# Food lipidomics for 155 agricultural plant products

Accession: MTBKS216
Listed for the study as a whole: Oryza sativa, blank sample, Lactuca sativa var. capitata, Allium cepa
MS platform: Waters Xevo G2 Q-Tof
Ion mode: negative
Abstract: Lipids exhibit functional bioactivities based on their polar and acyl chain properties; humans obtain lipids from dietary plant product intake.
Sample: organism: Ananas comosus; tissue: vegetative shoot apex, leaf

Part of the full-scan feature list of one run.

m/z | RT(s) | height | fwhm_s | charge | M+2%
610.374 | 131 | 1.5e4 | 5 | 1 | 8
493.298 | 131 | 1.3e3 | 4 | 1 | -
550.350 | 131 | 2.2e3 | 5 | - | -
493.291 | 131 | 1.5e3 | 4 | 1 | -
698.395 | 131 | 9.4e2 | 5 | - | -
627.365 | 132 | 1.2e3 | 5 | - | -
109.040 | 134 | 9.5e2 | 3 | - | -
526.460 | 134 | 1.7e3 | 4 | 1 | -
195.810 | 137 | 1.0e3 | 12 | - | -
219.845 | 138 | 1.1e3 | 5 | - | -
158.975 | 139 | 1.3e3 | 3 | - | -
591.262 | 140 | 3.0e3 | 4 | 1 | -
447.297 | 141 | 5.9e3 | 4 | 1 | -
437.268 | 141 | 1.1e3 | 4 | - | -
277.216 | 143 | 1.5e3 | 3 | - | -
765.438 | 143 | 9.4e2 | 4 | 1 | -
658.409 | 144 | 1.0e3 | 3 | - | -
180.841 | 145 | 1.1e3 | 12 | - | -
133.011 | 145 | 1.6e3 | 3 | - | -
746.456 | 151 | 9.9e2 | 2 | - | -
197.808 | 154 | 1.6e3 | 5 | - | -
554.492 | 154 | 8.8e2 | 2 | - | -
195.810 | 155 | 1.4e3 | 3 | - | -
634.413 | 155 | 9.5e2 | 4 | - | -
115.002 | 159 | 9.7e2 | 2 | - | -
784.480 | 159 | 1.5e3 | 2 | - | -
447.339 | 159 | 1.1e3 | 3 | - | -
158.976 | 160 | 9.7e2 | 8 | - | -
195.810 | 160 | 9.2e2 | 3 | - | -
279.233 | 161 | 4.9e3 | 3 | 1 | -
176.845 | 162 | 1.4e3 | 2 | - | -
197.807 | 162 | 1.7e3 | 4 | - | -
782.493 | 162 | 9.0e2 | 2 | - | -
219.846 | 164 | 1.1e3 | 1 | 1 | -
769.480 | 168 | 2.2e3 | 3 | 1 | -
465.299 | 168 | 1.6e3 | 5 | 1 | -
355.323 | 168 | 1.6e3 | 3 | - | -
798.500 | 168 | 9.9e2 | 3 | - | -
761.474 | 168 | 9.5e2 | 3 | - | -
475.329 | 168 | 8.4e3 | 5 | 1 | -
